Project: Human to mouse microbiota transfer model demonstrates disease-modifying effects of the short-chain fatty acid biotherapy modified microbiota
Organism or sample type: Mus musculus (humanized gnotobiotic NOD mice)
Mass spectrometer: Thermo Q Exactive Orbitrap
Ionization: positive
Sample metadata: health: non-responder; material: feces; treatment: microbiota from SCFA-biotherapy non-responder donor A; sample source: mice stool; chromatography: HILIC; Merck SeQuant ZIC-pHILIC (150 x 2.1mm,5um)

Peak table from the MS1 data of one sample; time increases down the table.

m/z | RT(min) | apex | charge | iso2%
267.1350 | 13.30 | 3.5e6 | 1 | -
338.1419 | 13.30 | 1.9e6 | - | -
253.1552 | 13.30 | 1.8e6 | - | -
387.1898 | 13.30 | 1.6e6 | - | -
316.1584 | 13.30 | 1.4e6 | - | -
217.1552 | 13.30 | 1.3e6 | - | -
348.0987 | 13.30 | 1.0e6 | - | -
301.1030 | 13.33 | 1.9e6 | - | -
203.1396 | 13.35 | 2.3e6 | - | -
256.0935 | 13.35 | 1.6e6 | - | -
363.1596 | 13.35 | 1.3e6 | - | -
451.1922 | 13.35 | 1.2e6 | - | -
246.1341 | 13.37 | 2.2e6 | - | -
186.0880 | 13.37 | 1.1e6 | - | -
194.1030 | 13.38 | 3.9e6 | - | -
374.1437 | 13.38 | 1.8e6 | - | -
329.1481 | 13.40 | 1.6e6 | - | -
351.1299 | 13.41 | 2.1e6 | - | -
281.1119 | 13.41 | 1.6e6 | - | -
483.2453 | 13.41 | 1.4e6 | - | -
192.1237 | 13.41 | 1.4e6 | - | -
436.1933 | 13.41 | 1.1e6 | - | -
299.1602 | 13.41 | 1.1e6 | - | -
289.1391 | 13.43 | 3.7e6 | - | -
464.2536 | 13.43 | 2.5e6 | - | -
314.1451 | 13.43 | 2.0e6 | - | -
429.1447 | 13.43 | 1.6e6 | - | -
312.1562 | 13.43 | 1.2e6 | - | -
144.0659 | 13.43 | 1.1e6 | - | -
381.1860 | 13.43 | 1.1e6 | - | -
319.1503 | 13.44 | 3.1e6 | - | -
362.1441 | 13.44 | 2.6e6 | - | -
296.0993 | 13.44 | 2.3e6 | - | -
297.1199 | 13.44 | 2.2e6 | - | -
401.2045 | 13.44 | 1.4e6 | - | -
274.1407 | 13.44 | 9.9e5 | - | -
310.1141 | 13.46 | 5.3e6 | - | -
240.1230 | 13.46 | 3.6e6 | - | -
402.1515 | 13.46 | 3.0e6 | - | -
332.0958 | 13.46 | 2.1e6 | - | -
255.1457 | 13.46 | 2.1e6 | - | -
284.1253 | 13.46 | 1.9e6 | - | -
233.0638 | 13.46 | 1.1e6 | - | -
366.0641 | 13.46 | 1.0e6 | - | -
399.2605 | 13.47 | 1.5e6 | - | -
371.2005 | 13.47 | 1.3e6 | - | -
394.1626 | 13.47 | 1.2e6 | - | -
347.1572 | 13.49 | 1.3e6 | - | -
335.1450 | 13.50 | 2.3e6 | - | -
351.1579 | 13.52 | 3.2e6 | - | -
232.0821 | 13.52 | 1.6e6 | - | -
228.0984 | 13.53 | 4.7e6 | 1 | -
260.1608 | 13.53 | 2.2e6 | - | -
245.0635 | 13.53 | 1.5e6 | - | -
288.1438 | 13.53 | 1.4e6 | - | -
442.1436 | 13.53 | 1.3e6 | - | -
295.1138 | 13.55 | 2.9e6 | - | -
365.1535 | 13.55 | 2.1e6 | - | -
436.2406 | 13.55 | 1.9e6 | 1 | -
375.2239 | 13.55 | 1.4e6 | - | -
331.6507 | 13.55 | 1.1e6 | - | -
401.1682 | 13.55 | 1.1e6 | - | -
370.1975 | 13.56 | 5.1e6 | - | -
360.1666 | 13.56 | 4.0e6 | - | -
365.1063 | 13.56 | 3.6e6 | - | -
296.1608 | 13.56 | 3.4e6 | - | -
275.1605 | 13.56 | 2.6e6 | - | -
325.1758 | 13.56 | 2.4e6 | - | -
211.0584 | 13.56 | 2.2e6 | - | -
292.1542 | 13.56 | 1.7e6 | - | -
333.2139 | 13.56 | 1.4e6 | - | -
354.2029 | 13.56 | 1.2e6 | - | -
323.1831 | 13.58 | 4.2e6 | - | -
189.1239 | 13.58 | 2.5e6 | - | -
355.1486 | 13.58 | 2.0e6 | - | -
335.0954 | 13.58 | 1.9e6 | - | -
433.1818 | 13.58 | 1.3e6 | - | -
240.1430 | 13.58 | 1.1e6 | - | -
363.1881 | 13.58 | 1.1e6 | - | -
400.2412 | 13.58 | 1.0e6 | - | -
304.1508 | 13.59 | 5.2e6 | 1 | -
202.1193 | 13.59 | 2.6e6 | - | -
217.0692 | 13.59 | 1.4e6 | - | -
377.1553 | 13.61 | 3.9e6 | - | -
364.1991 | 13.61 | 3.1e6 | - | -
346.1976 | 13.61 | 1.9e6 | - | -
361.1727 | 13.61 | 1.7e6 | - | -
361.2090 | 13.61 | 1.4e6 | - | -
343.1694 | 13.62 | 4.3e6 | 1 | -
118.0865 | 13.64 | 4.8e6 | - | -
399.1374 | 13.64 | 2.6e6 | - | -
254.0776 | 13.64 | 1.6e6 | - | -
164.0922 | 13.65 | 3.6e6 | - | -
307.1013 | 13.65 | 2.1e6 | - | -
360.2249 | 13.65 | 2.0e6 | - | -
303.2036 | 13.65 | 1.2e6 | - | -
248.1246 | 13.67 | 2.0e6 | - | -
243.1456 | 13.68 | 3.4e6 | - | -
335.1617 | 13.68 | 2.5e6 | - | -
240.0979 | 13.68 | 1.8e6 | - | -
444.2768 | 13.68 | 1.2e6 | - | -
378.1770 | 13.70 | 3.9e6 | - | -
305.0769 | 13.70 | 1.7e6 | - | -
328.1389 | 13.70 | 1.3e6 | - | -
362.2082 | 13.70 | 1.1e6 | - | -
348.0707 | 13.70 | 1.1e6 | - | -
245.1249 | 13.72 | 2.0e6 | - | -
282.1450 | 13.72 | 1.8e6 | - | -
112.0395 | 13.72 | 1.1e6 | - | -
247.0796 | 13.72 | 1.1e6 | - | -
218.1141 | 13.73 | 2.4e6 | - | -
150.0764 | 13.73 | 2.2e6 | - | -
294.1817 | 13.73 | 2.1e6 | - | -
288.1201 | 13.73 | 1.7e6 | - | -
326.1717 | 13.73 | 1.4e6 | - | -
458.1879 | 13.73 | 1.1e6 | - | -
188.1035 | 13.73 | 1.0e6 | - | -
369.1640 | 13.73 | 1.0e6 | - | -
132.0658 | 13.76 | 4.0e6 | - | -
274.1042 | 13.78 | 2.9e6 | - | -
330.1314 | 13.78 | 1.5e6 | - | -
300.1673 | 13.78 | 1.3e6 | - | -
122.0239 | 13.78 | 1.3e6 | - | -
176.0559 | 13.78 | 1.0e6 | - | -
198.0767 | 13.79 | 3.0e6 | - | -
205.1188 | 13.79 | 1.8e6 | - | -
260.1719 | 13.79 | 1.3e6 | - | -
345.1780 | 13.79 | 1.2e6 | - | -
350.1715 | 13.79 | 1.0e6 | - | -
268.1036 | 13.81 | 1.8e6 | - | -
227.1396 | 13.82 | 1.4e6 | - | -
242.1333 | 13.82 | 1.1e6 | - | -
217.1067 | 13.82 | 1.0e6 | - | -
388.1600 | 13.84 | 1.8e6 | - | -
268.1182 | 13.84 | 1.3e6 | - | -
160.0972 | 13.84 | 1.1e6 | - | -
135.0556 | 13.85 | 1.6e6 | - | -
173.0926 | 13.85 | 1.4e6 | - | -
245.1500 | 13.85 | 1.0e6 | - | -
304.1382 | 13.87 | 2.4e6 | - | -
300.1072 | 13.87 | 1.5e6 | - | -
250.0931 | 13.87 | 1.4e6 | - | -
476.2358 | 13.87 | 1.2e6 | - | -
309.1815 | 13.87 | 1.1e6 | - | -
407.1973 | 13.88 | 3.5e6 | 2 | -
283.1646 | 13.88 | 2.4e6 | - | -
294.1058 | 13.90 | 3.0e6 | - | -
351.2285 | 13.90 | 1.8e6 | - | -
230.1137 | 13.90 | 1.4e6 | - | -
308.1972 | 13.90 | 1.2e6 | - | -
310.1502 | 13.90 | 1.0e6 | - | -
132.1022 | 13.91 | 4.3e6 | - | -
178.1078 | 13.91 | 1.8e6 | - | -
192.0871 | 13.93 | 4.8e6 | - | -
224.0924 | 13.93 | 3.4e6 | - | -
316.1507 | 13.93 | 2.9e6 | - | -
300.1921 | 13.93 | 1.8e6 | - | -
257.1249 | 13.93 | 1.6e6 | - | -
145.1088 | 13.93 | 1.1e6 | - | -
412.1817 | 13.93 | 1.0e6 | - | -
274.1880 | 13.94 | 2.8e6 | - | -
344.1549 | 13.94 | 1.3e6 | - | -
308.1541 | 13.94 | 1.1e6 | - | -
191.1032 | 13.94 | 1.1e6 | - | -
305.0842 | 13.94 | 1.0e6 | - | -
373.1731 | 13.96 | 5.1e6 | 1 | 35
313.1761 | 13.96 | 3.7e6 | - | -
220.1298 | 13.96 | 1.5e6 | - | -
343.1869 | 13.96 | 1.3e6 | - | -
471.1907 | 13.96 | 1.0e6 | - | -
322.1765 | 13.97 | 4.8e6 | - | -
276.1080 | 13.97 | 1.4e6 | - | -
205.0690 | 13.97 | 1.2e6 | - | -
229.0822 | 13.97 | 1.0e6 | - | -
322.1387 | 14.00 | 3.0e6 | 1 | -
338.1833 | 14.00 | 2.2e6 | - | -
234.1342 | 14.00 | 1.8e6 | - | -
226.0826 | 14.00 | 1.3e6 | - | -
270.1338 | 14.00 | 1.3e6 | - | -
220.0609 | 14.00 | 1.1e6 | - | -
460.2051 | 14.02 | 1.7e6 | - | -
232.1184 | 14.04 | 4.9e6 | - | -
162.1129 | 14.04 | 3.4e6 | - | -
314.1240 | 14.04 | 3.2e6 | 1 | -
368.1556 | 14.05 | 3.4e6 | - | -
283.1275 | 14.05 | 1.7e6 | - | -
308.1608 | 14.05 | 1.4e6 | - | -
486.1818 | 14.05 | 1.1e6 | - | -
246.1816 | 14.07 | 2.4e6 | - | -
292.1663 | 14.07 | 1.2e6 | - | -
261.1448 | 14.07 | 1.1e6 | - | -
416.2148 | 14.08 | 3.6e6 | - | -
178.0715 | 14.08 | 2.2e6 | - | -
218.1028 | 14.10 | 3.4e6 | - | -
246.1089 | 14.10 | 2.4e6 | - | -
319.1626 | 14.10 | 1.0e6 | - | -
278.0640 | 14.11 | 3.9e6 | - | -
366.1766 | 14.11 | 3.7e6 | - | -
208.6113 | 14.11 | 3.2e6 | 2 | -
327.1549 | 14.11 | 1.9e6 | - | -
310.1765 | 14.11 | 1.3e6 | - | -
209.0928 | 14.13 | 3.0e6 | - | -
233.0638 | 14.13 | 1.3e6 | - | -
345.1645 | 14.13 | 1.1e6 | - | -
382.1710 | 14.14 | 2.5e6 | 1 | -
347.1810 | 14.14 | 1.9e6 | - | -
326.1707 | 14.14 | 1.7e6 | - | -
416.1549 | 14.14 | 1.4e6 | - | -
625.8103 | 14.14 | 1.3e6 | 2 | -
406.1459 | 14.14 | 1.0e6 | - | -
245.0750 | 14.16 | 2.8e6 | - | -
409.1819 | 14.16 | 2.2e6 | - | -
189.0875 | 14.16 | 1.9e6 | - | -
241.1187 | 14.16 | 1.3e6 | - | -
471.2100 | 14.16 | 1.2e6 | - | -
382.1976 | 14.17 | 1.5e6 | - | -
294.1670 | 14.19 | 2.5e6 | - | -
341.1702 | 14.19 | 2.1e6 | - | -
223.0927 | 14.20 | 3.9e6 | - | -
353.1707 | 14.20 | 2.7e6 | - | -
296.1972 | 14.20 | 1.3e6 | - | -
245.1136 | 14.22 | 3.8e6 | - | -
292.1587 | 14.22 | 3.5e6 | - | -
276.1928 | 14.22 | 2.8e6 | - | -
343.1471 | 14.22 | 2.0e6 | - | -
277.1038 | 14.22 | 1.5e6 | - | -
345.2139 | 14.22 | 1.1e6 | - | -
278.0878 | 14.22 | 1.0e6 | - | -
130.0977 | 14.25 | 4.8e6 | - | -
218.1140 | 14.25 | 1.9e6 | - | -
426.1986 | 14.25 | 1.5e6 | - | -
258.2180 | 14.25 | 1.3e6 | - | -
428.1776 | 14.25 | 1.3e6 | - | -
394.2088 | 14.25 | 1.2e6 | - | -
193.0825 | 14.27 | 1.4e6 | - | -
102.0548 | 14.27 | 1.0e6 | - | -
174.0878 | 14.28 | 2.8e6 | - | -
318.1310 | 14.28 | 2.5e6 | - | -
220.0254 | 14.28 | 1.2e6 | - | -
295.1138 | 14.30 | 4.6e6 | - | -
271.1288 | 14.30 | 2.9e6 | - | -
290.1122 | 14.30 | 1.6e6 | - | -
379.1507 | 14.30 | 1.4e6 | - | -
423.2245 | 14.30 | 1.1e6 | - | -
379.1833 | 14.31 | 3.2e6 | - | -
321.1294 | 14.31 | 2.1e6 | - | -
386.1926 | 14.31 | 1.6e6 | - | -
309.1384 | 14.31 | 1.2e6 | - | -
403.1347 | 14.31 | 1.1e6 | - | -
240.1433 | 14.33 | 2.2e6 | - | -
263.1241 | 14.33 | 2.0e6 | - | -
150.0764 | 14.33 | 1.9e6 | - | -
240.1083 | 14.33 | 1.5e6 | - | -
387.1850 | 14.33 | 1.2e6 | - | -
272.0892 | 14.33 | 1.0e6 | - | -
377.1921 | 14.33 | 1.0e6 | - | -
220.0820 | 14.34 | 3.7e6 | - | -
311.1605 | 14.34 | 3.4e6 | - | -
277.0899 | 14.36 | 1.6e6 | - | -
288.0750 | 14.36 | 1.3e6 | - | -
275.1356 | 14.36 | 1.2e6 | - | -
253.1102 | 14.37 | 3.7e6 | - | -
302.1705 | 14.37 | 3.2e6 | 1 | -
344.1811 | 14.37 | 1.0e6 | - | -
384.2132 | 14.39 | 3.3e6 | - | -
333.1646 | 14.39 | 2.0e6 | - | -
255.0979 | 14.39 | 1.3e6 | - | -
303.1551 | 14.39 | 1.1e6 | - | -
419.2130 | 14.39 | 1.0e6 | - | -
114.0551 | 14.39 | 1.0e6 | - | -
365.1827 | 14.40 | 2.9e6 | - | -
352.1869 | 14.40 | 2.8e6 | 1 | -
332.1607 | 14.40 | 2.4e6 | - | -
466.2301 | 14.40 | 1.5e6 | - | -
270.1536 | 14.40 | 1.4e6 | - | -
359.1932 | 14.40 | 1.2e6 | - | -
152.0379 | 14.40 | 1.0e6 | - | -
325.1758 | 14.42 | 1.7e6 | - | -
237.0973 | 14.42 | 1.2e6 | - | -
212.0543 | 14.43 | 2.4e6 | - | -
398.2024 | 14.43 | 1.7e6 | - | -
259.0813 | 14.43 | 1.2e6 | - | -
337.2129 | 14.43 | 1.1e6 | - | -
285.1569 | 14.45 | 1.7e6 | - | -
415.6958 | 14.45 | 1.4e6 | - | -
172.0608 | 14.45 | 1.3e6 | - | -
490.2180 | 14.45 | 1.1e6 | - | -
324.1561 | 14.46 | 2.6e6 | 1 | -
279.1554 | 14.46 | 1.9e6 | - | -
432.1728 | 14.46 | 1.3e6 | - | -
159.0768 | 14.48 | 2.4e6 | - | -
367.1707 | 14.48 | 1.9e6 | - | -
434.1656 | 14.48 | 1.9e6 | 1 | -
249.1450 | 14.48 | 1.6e6 | - | -
266.0965 | 14.48 | 1.4e6 | - | -
329.1710 | 14.49 | 4.6e6 | - | -
256.0931 | 14.49 | 3.4e6 | 1 | -
236.1862 | 14.49 | 2.9e6 | - | -
415.1946 | 14.49 | 2.8e6 | - | -
313.1148 | 14.49 | 1.3e6 | - | -
323.1448 | 14.49 | 1.2e6 | - | -
356.1817 | 14.51 | 4.5e6 | 1 | -
125.0762 | 14.51 | 4.3e6 | - | -
468.1345 | 14.51 | 1.8e6 | - | -
425.2400 | 14.51 | 1.7e6 | - | -
420.1637 | 14.51 | 1.6e6 | - | -
429.1987 | 14.51 | 1.6e6 | - | -
102.0549 | 14.52 | 2.7e6 | - | -
228.0982 | 14.52 | 1.6e6 | - | -
371.1810 | 14.52 | 1.6e6 | - | -
334.1612 | 14.54 | 4.6e6 | 1 | -
314.1090 | 14.54 | 1.1e6 | - | -
359.1602 | 14.54 | 1.1e6 | - | -
364.1882 | 14.55 | 1.9e6 | - | -
289.1391 | 14.55 | 1.7e6 | - | -
296.1607 | 14.55 | 1.1e6 | - | -
208.0723 | 14.57 | 4.2e6 | 1 | -
355.1858 | 14.57 | 2.0e6 | - | -
178.0591 | 14.57 | 1.8e6 | - | -
254.1236 | 14.57 | 1.5e6 | - | -
406.1943 | 14.57 | 1.3e6 | - | -
157.0742 | 14.57 | 1.1e6 | - | -
230.1132 | 14.58 | 5.0e6 | - | -
165.0884 | 14.58 | 2.8e6 | - | -
322.1389 | 14.58 | 2.0e6 | - | -
337.1426 | 14.58 | 1.5e6 | - | -
504.2234 | 14.58 | 1.3e6 | - | -
292.1393 | 14.60 | 5.0e6 | - | -
220.1185 | 14.60 | 2.6e6 | - | -
304.1383 | 14.60 | 2.0e6 | - | -
421.1455 | 14.60 | 1.1e6 | - | -
310.1137 | 14.61 | 3.8e6 | - | -
427.1828 | 14.61 | 3.4e6 | - | -
343.1988 | 14.61 | 2.4e6 | - | -
303.1382 | 14.61 | 2.4e6 | - | -
218.1139 | 14.61 | 2.4e6 | - | -
431.1661 | 14.61 | 1.6e6 | - | -
244.0933 | 14.61 | 1.2e6 | - | -
280.1033 | 14.61 | 1.0e6 | - | -
319.1983 | 14.63 | 1.8e6 | - | -
452.1762 | 14.63 | 1.4e6 | - | -
272.1121 | 14.65 | 3.2e6 | - | -
178.1079 | 14.65 | 1.9e6 | - | -
293.1712 | 14.65 | 1.1e6 | - | -
273.1443 | 14.68 | 4.2e6 | - | -
203.1032 | 14.68 | 3.1e6 | 1 | 23
202.0715 | 14.68 | 2.4e6 | - | -
330.1392 | 14.68 | 1.3e6 | - | -
411.1697 | 14.68 | 1.2e6 | - | -
166.0867 | 14.68 | 1.1e6 | - | -
248.1133 | 14.69 | 4.1e6 | - | -
324.1297 | 14.69 | 2.6e6 | - | -
190.1272 | 14.69 | 2.3e6 | - | -
317.1466 | 14.69 | 2.2e6 | - | -
398.1928 | 14.69 | 1.7e6 | - | -
246.1453 | 14.69 | 1.6e6 | - | -
448.1934 | 14.69 | 1.4e6 | - | -
318.1172 | 14.71 | 1.3e6 | - | -
396.1879 | 14.71 | 1.0e6 | - | -
230.1334 | 14.74 | 3.8e6 | - | -
257.1135 | 14.74 | 1.1e6 | - | -
344.1979 | 14.75 | 2.6e6 | - | -
216.0982 | 14.75 | 2.2e6 | - | -
385.1244 | 14.75 | 1.2e6 | - | -
274.1600 | 14.75 | 1.1e6 | - | -
529.2626 | 14.77 | 1.5e6 | 1 | -
290.1229 | 14.77 | 1.1e6 | - | -
141.5819 | 14.77 | 1.0e6 | - | -
94.0622 | 14.78 | 4.4e6 | - | -
298.1766 | 14.78 | 2.9e6 | - | -
323.1604 | 14.78 | 1.0e6 | - | -
373.1595 | 14.80 | 3.3e6 | - | -
313.1760 | 14.80 | 1.9e6 | - | -
194.1031 | 14.80 | 1.6e6 | - | -
196.0821 | 14.80 | 1.0e6 | - | -
354.1664 | 14.80 | 1.0e6 | - | -
410.1661 | 14.81 | 5.0e6 | - | -
282.1565 | 14.81 | 2.0e6 | - | -
280.1660 | 14.81 | 1.4e6 | - | -
254.1504 | 14.81 | 1.2e6 | - | -
314.1364 | 14.83 | 1.1e6 | - | -
206.1028 | 14.84 | 4.9e6 | - | -
331.1261 | 14.84 | 3.8e6 | 1 | -
315.1542 | 14.84 | 3.6e6 | - | -
331.1982 | 14.84 | 2.1e6 | - | -
285.1224 | 14.84 | 1.3e6 | - | -
258.1452 | 14.84 | 1.1e6 | - | -
328.1010 | 14.84 | 1.0e6 | - | -
294.1476 | 14.86 | 2.8e6 | 1 | -
319.1496 | 14.86 | 1.4e6 | - | -
454.2166 | 14.86 | 1.0e6 | - | -
259.1402 | 14.87 | 3.1e6 | - | -
324.1558 | 14.87 | 2.3e6 | - | -
361.1724 | 14.87 | 1.7e6 | - | -
292.0854 | 14.87 | 1.5e6 | - | -
154.0746 | 14.89 | 4.3e6 | - | -
367.2227 | 14.89 | 2.9e6 | - | -
228.1082 | 14.89 | 2.0e6 | - | -
204.1235 | 14.89 | 1.5e6 | - | -
343.1472 | 14.89 | 1.5e6 | - | -
